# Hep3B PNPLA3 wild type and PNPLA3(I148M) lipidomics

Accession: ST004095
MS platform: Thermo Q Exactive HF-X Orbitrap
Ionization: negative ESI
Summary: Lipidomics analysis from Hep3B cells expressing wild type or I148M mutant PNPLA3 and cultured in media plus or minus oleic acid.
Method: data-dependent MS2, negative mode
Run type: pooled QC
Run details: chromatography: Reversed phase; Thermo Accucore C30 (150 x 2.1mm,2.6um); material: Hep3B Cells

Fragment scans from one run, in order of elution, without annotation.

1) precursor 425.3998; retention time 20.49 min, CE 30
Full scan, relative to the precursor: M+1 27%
425.4002	100
373.6831	79
329.3667	75
299.7935	91
199.9657	84
140.1202	68
98.0704	68
89.0629	77
58.9988	74
56.9469	77

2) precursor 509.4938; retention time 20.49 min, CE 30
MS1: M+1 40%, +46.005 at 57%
302.8275	100
285.1887	26
273.1887	27
224.8067	28
221.2150	28
210.9230	50
210.9002	32
114.9721	30
97.0945	29
62.0365	30
59.0127	29
54.9506	26

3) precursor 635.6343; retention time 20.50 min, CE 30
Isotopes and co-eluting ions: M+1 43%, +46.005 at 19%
411.7247	92
380.1835	90
366.1456	99
302.8201	86
302.7277	90
258.0346	90
250.9161	100
238.0211	83
119.1513	93

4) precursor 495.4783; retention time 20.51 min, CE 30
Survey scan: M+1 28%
495.4767	91
450.3366	85
240.0181	90
237.9977	100
194.9600	87
191.0447	82
125.0498	80
62.0136	96
58.9748	77

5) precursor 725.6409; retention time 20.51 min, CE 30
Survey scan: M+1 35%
661.8975	94
569.8041	100
543.1967	87
531.0619	89
302.8366	97
284.7519	86
269.1626	89
142.0978	92
65.8995	84
54.0318	88

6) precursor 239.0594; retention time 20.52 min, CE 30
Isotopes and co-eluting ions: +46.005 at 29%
223.0278	100
214.1780	7
195.1385	24
162.1094	7

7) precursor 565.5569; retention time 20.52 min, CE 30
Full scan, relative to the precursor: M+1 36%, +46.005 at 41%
565.5549	45
461.2693	29
249.4078	29
243.5950	26
214.6465	100
214.6359	36
171.2384	26
166.7024	39
121.1019	25
112.3738	32
86.6637	25
50.5729	26

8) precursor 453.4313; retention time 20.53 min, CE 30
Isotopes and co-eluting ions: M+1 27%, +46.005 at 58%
342.9755	13
321.0843	15
302.8383	22
302.8186	25
210.8492	45
210.8365	100
122.9647	14
79.1066	12
78.8891	12
62.0168	16
56.9881	12
52.9563	12

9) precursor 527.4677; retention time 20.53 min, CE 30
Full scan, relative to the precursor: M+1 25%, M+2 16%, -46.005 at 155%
527.4653	100
484.0098	47
457.3074	48
403.8956	53
388.3848	54
311.2557	44
307.2826	42
302.8244	74
93.0522	39
81.9818	41

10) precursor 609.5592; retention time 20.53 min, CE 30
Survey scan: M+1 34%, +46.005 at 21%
578.4510	87
568.8497	74
566.0633	78
518.2578	79
403.3746	93
379.7529	92
367.9727	77
340.1627	71
303.8695	70
302.8318	100
227.7683	78
153.1324	77
128.9995	71
127.9877	77
78.9237	69
58.9835	74

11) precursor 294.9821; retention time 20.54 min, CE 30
230.9861	87
222.0750	19
213.0696	100
161.0693	16
146.8833	17
96.0182	16
67.9483	17

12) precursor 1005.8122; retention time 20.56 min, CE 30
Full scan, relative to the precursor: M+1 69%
903.0951	24
697.3073	20
555.1012	20
408.9934	19
302.8279	48
210.9868	100
210.9742	63
204.8281	17
169.9071	18

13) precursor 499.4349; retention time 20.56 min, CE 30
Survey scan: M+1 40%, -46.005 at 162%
499.4351	100
485.8452	56
471.4576	59
329.9426	51
302.8345	66
130.8279	54
52.9665	44
50.9362	44

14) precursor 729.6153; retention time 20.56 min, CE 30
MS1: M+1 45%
642.8411	33
572.3182	31
558.6575	35
302.8283	100
275.0782	29
234.0074	26
191.2420	24
171.1895	29
61.9189	30
55.9136	25

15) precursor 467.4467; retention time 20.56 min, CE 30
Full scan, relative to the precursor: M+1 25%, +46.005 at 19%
467.4483	100
416.2319	45
362.9062	49
302.8289	44
215.0989	39
211.1866	55
211.1631	88
174.8466	41
86.0330	47
85.0941	43
71.0992	42
51.9669	42

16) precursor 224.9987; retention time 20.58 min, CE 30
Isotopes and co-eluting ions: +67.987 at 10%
224.9986	58
221.8923	18
181.0074	65
164.8951	22
121.1085	16
111.0051	100
93.9223	14
73.0639	16
68.9945	17
67.9648	15
61.9503	16

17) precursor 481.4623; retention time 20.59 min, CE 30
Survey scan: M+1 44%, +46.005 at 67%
481.4612	74
340.8402	48
302.8399	65
302.8224	100
287.0233	38
211.0730	75
204.1016	40
122.9154	45
59.0127	62

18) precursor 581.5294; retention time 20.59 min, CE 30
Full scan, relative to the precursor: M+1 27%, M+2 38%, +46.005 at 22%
531.3171	100
465.6761	77
128.1624	80
97.0262	66
87.0694	75
59.0736	71

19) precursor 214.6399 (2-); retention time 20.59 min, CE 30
330.0681	31
302.8337	45
296.0453	28
247.8002	33
214.6368	100
208.0184	30
199.6988	25
194.1148	27
191.2153	27
175.0888	34
160.6736	28
132.3484	31
131.9586	30
131.8061	27
120.5672	27
96.6967	28
91.9557	29
52.4131	30

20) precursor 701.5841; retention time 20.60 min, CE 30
650.4280	51
537.8265	43
435.9177	45
331.9624	47
317.6591	53
304.7170	46
302.8320	100
263.9359	55
165.8073	44
116.9641	44
111.9003	47
98.9331	52
85.0989	43
65.0889	43
65.0626	46

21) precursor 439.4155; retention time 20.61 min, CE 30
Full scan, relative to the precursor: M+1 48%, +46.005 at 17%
439.4153	100
302.8361	98
235.2805	37
218.1302	36
204.8126	37
143.9418	38
93.0488	35
61.9183	38

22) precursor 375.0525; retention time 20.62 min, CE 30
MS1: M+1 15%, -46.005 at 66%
329.0467	82
302.8298	100
271.8324	64
222.0696	84
145.9871	61

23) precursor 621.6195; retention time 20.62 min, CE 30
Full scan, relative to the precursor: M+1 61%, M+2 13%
621.6212	60
375.1970	46
302.8315	100
251.7633	36

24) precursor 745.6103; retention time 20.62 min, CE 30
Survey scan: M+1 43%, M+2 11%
704.0974	63
345.8230	55
302.8338	100
300.1873	53
195.9203	54
189.0906	51
92.0194	60
87.9978	48
54.9736	55

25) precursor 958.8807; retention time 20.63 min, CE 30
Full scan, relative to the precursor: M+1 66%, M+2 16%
900.2437	34
865.6634	35
701.0880	40
577.3510	32
513.4809	33
431.7511	34
302.8353	100
297.9219	36
281.2488	34
269.2247	39
183.0533	30
129.9310	28
115.0899	32
82.8802	29

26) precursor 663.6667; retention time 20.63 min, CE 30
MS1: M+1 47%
663.6669	100
377.1432	81
345.3380	83
306.7047	67
299.1851	69
285.7768	69
284.1235	78
130.0382	67
121.0902	87
88.0557	77

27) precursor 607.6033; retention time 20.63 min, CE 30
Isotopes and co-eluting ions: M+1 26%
533.0452	100
302.8263	95
242.1801	87
131.9959	88
106.0387	90
75.0516	81
50.9065	92

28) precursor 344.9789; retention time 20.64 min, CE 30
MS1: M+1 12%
280.9828	100
272.0143	34
148.8870	40
131.0249	32
124.1181	33
68.9029	35

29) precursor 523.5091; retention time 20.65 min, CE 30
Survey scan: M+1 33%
418.2826	22
372.8086	20
302.8354	100
302.3128	23
244.8177	21
219.9609	19
137.9399	21
98.9666	24

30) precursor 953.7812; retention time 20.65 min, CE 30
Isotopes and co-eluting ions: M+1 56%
630.6763	81
447.0564	77
368.8121	92
303.7719	100
272.2247	80
250.8963	94
214.0226	90
105.8794	78
71.9156	83

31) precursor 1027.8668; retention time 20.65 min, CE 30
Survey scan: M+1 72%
872.1262	50
711.9708	56
543.9189	46
374.1412	43
336.3719	45
311.9996	41
302.8412	92
302.8201	100
295.3326	40
229.2701	47
184.0477	48
177.2280	44
156.8856	44

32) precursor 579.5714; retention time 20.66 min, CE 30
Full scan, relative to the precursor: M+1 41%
579.5718	57
515.6061	56
507.9989	52
388.3405	48
302.8258	100
283.9725	53
201.9411	50
144.9117	45
113.0294	43
58.0670	64
54.0278	47

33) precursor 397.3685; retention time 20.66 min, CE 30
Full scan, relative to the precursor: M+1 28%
397.3683	73
368.3578	56
363.2365	49
302.8385	86
302.8192	100
179.8232	47
155.8087	60
141.1025	50
109.0401	53
52.0063	50

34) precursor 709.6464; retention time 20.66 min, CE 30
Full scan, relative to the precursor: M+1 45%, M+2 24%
646.3176	87
552.2114	100
477.0716	95
352.0299	82
225.9597	77
201.9135	95
140.9102	84
115.0619	83
94.8907	77
90.9012	87

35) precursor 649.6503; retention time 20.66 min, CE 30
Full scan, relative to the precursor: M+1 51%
649.6447	35
527.3839	37
493.7451	42
406.4256	40
352.0549	42
314.9568	37
302.8293	100
276.8017	47
183.2228	46
139.1824	35
59.0127	45

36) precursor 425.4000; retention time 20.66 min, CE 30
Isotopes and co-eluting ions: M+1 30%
425.3993	20
396.4510	15
302.8271	44
298.3169	15
290.1187	17
279.1181	16
220.1833	15
211.0847	16
211.0718	100
211.0591	53
211.0518	21
174.9270	15
119.9291	15
105.9432	15
84.0301	15
77.9322	16
59.0126	16
58.0676	15

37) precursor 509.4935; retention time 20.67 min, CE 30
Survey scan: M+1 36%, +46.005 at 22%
472.8690	32
416.8978	32
302.8249	100
198.1930	28
169.1429	28
147.8214	26
138.9777	27
82.0910	27
62.0374	32
59.0127	36

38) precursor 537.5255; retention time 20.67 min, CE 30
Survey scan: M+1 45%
377.7887	77
302.8287	100
298.2440	81
274.0398	72
253.3046	78
210.7874	76
183.1566	74
107.0292	69
75.9596	74
66.0320	78
59.0128	76

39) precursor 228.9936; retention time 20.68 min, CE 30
211.1339	8
206.1607	9
196.9152	8
185.1474	6
182.9875	43
112.9845	100
68.9943	9

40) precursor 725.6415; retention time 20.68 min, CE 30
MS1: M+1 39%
703.0749	34
653.8893	24
377.7901	28
309.8685	25
302.8462	41
302.8262	100
265.9389	23
248.0141	21
190.8167	20
67.0741	23
62.0913	36

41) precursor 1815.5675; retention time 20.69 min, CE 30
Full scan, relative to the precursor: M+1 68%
1635.0555	35
1035.1558	28
436.4181	29
431.4373	31
391.9767	30
320.7882	25
302.8269	35
275.3159	23
246.1313	25
224.6927	27
217.0063	28
214.6427	100
214.6316	31

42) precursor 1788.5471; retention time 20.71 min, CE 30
1677.6608	49
765.8214	40
720.2992	39
475.6426	33
376.7757	42
321.2839	37
306.0429	35
302.8506	77
302.8198	37
302.8106	41
302.3951	36
225.5417	40
214.6388	100
214.6268	39
188.0817	36
183.3794	39
166.8971	33
150.7640	36

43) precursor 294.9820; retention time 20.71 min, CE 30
230.9856	100
220.6856	29
215.3315	31
214.6429	75
214.6320	53
213.0306	42
196.5850	29
116.2604	34
115.2903	29
107.5660	31
81.5128	26
74.7616	29
61.7315	25
60.4886	28
55.5642	27
54.6319	25
54.4242	29
51.3636	27

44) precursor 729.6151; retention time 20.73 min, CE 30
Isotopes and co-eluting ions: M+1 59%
706.3826	53
648.1198	57
541.9548	55
498.5491	65
387.2308	56
377.7884	66
302.8331	100
251.0569	57
232.0694	61
201.8564	54
198.8654	55
62.0843	51
51.0280	54

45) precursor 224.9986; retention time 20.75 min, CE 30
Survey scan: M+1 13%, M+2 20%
224.9982	61
211.8906	16
207.2445	16
192.8894	16
181.0073	30
131.0116	29
112.9843	19
111.0052	100
50.9316	14

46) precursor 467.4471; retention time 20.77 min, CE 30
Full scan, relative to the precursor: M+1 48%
411.8769	13
397.2153	11
388.0718	16
324.6680	13
302.8297	31
264.0113	14
211.0880	100
211.0756	27

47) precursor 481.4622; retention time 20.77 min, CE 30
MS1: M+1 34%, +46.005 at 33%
469.9807	66
421.8319	58
377.7506	100
273.0427	71
199.1996	56
140.0975	73

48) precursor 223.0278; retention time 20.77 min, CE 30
223.0285	57
211.0048	100
210.9931	26
204.9257	11
200.9563	9
162.8929	18
70.9229	10
62.0100	10

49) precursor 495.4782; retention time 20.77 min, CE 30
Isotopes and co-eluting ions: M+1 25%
485.7922	80
448.0133	85
403.1898	77
340.0989	78
302.8366	100
293.3089	79
282.8207	93
265.0356	73
248.3078	80
195.8541	71
192.9344	78
184.0506	71
138.9752	74
84.1149	72

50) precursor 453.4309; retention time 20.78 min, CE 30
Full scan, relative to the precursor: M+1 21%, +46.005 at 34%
453.4315	100
380.2006	77
350.3716	81
319.1445	73
290.9849	83
205.8060	70
128.9672	67
94.0331	72
89.0643	61

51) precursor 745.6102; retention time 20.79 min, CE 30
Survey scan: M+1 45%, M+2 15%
673.9134	35
660.6172	37
630.3461	38
592.0734	38
533.9570	37
302.8358	100
296.2142	38
199.8520	36
195.2241	37
178.9305	31
175.8919	42
106.0198	37
80.9340	32
62.0364	47

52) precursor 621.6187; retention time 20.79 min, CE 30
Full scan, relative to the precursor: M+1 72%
601.1233	98
568.3392	100
400.7495	90
258.2416	97
162.9835	94
64.0593	93
59.0673	86

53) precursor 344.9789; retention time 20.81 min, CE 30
299.6025	24
284.5299	26
280.9828	100
214.6427	49
214.6328	40
212.3130	41
212.2966	93
134.9075	22
134.1255	22
123.3851	24
106.6588	28
105.4321	28
90.1797	29
86.4205	29
82.2983	24
59.4361	23

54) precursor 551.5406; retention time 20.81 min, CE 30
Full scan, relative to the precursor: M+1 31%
510.8639	73
360.9133	100
302.8246	100
292.1794	84
287.9257	82
197.1165	81
165.1617	78
151.9926	73
115.9354	80
63.0919	70
63.0703	72
59.9886	65

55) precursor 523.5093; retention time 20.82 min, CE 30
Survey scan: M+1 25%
490.3939	58
302.8254	100
294.1051	55
234.1396	50
81.9865	48
62.0246	83
61.0733	52

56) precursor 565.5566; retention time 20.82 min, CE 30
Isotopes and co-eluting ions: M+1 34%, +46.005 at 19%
545.0635	68
338.2487	68
302.8253	100
270.0607	67

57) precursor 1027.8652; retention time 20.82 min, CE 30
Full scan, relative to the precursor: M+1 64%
1002.2418	24
913.7825	27
703.7402	29
587.5588	25
515.3251	21
387.9930	25
356.1474	22
310.7386	25
302.8350	100
200.0216	21
92.9333	20
85.0130	21

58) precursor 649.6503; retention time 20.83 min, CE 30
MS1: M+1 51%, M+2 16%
342.1049	30
302.8357	50
285.9624	30
243.0141	29
213.9294	100
213.9195	32
187.1838	32
143.9714	28
111.8744	27
94.0947	32
59.0127	33

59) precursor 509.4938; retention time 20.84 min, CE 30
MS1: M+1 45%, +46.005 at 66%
509.4926	68
302.8417	93
302.8236	100
265.2374	45
264.8987	50
255.3052	50
62.9905	53
61.9507	51
59.9341	50
59.0127	89
58.0448	48
55.9806	54

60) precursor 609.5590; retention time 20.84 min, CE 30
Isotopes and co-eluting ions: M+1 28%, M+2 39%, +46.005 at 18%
568.6468	96
485.3892	100
371.2997	100
204.8581	88
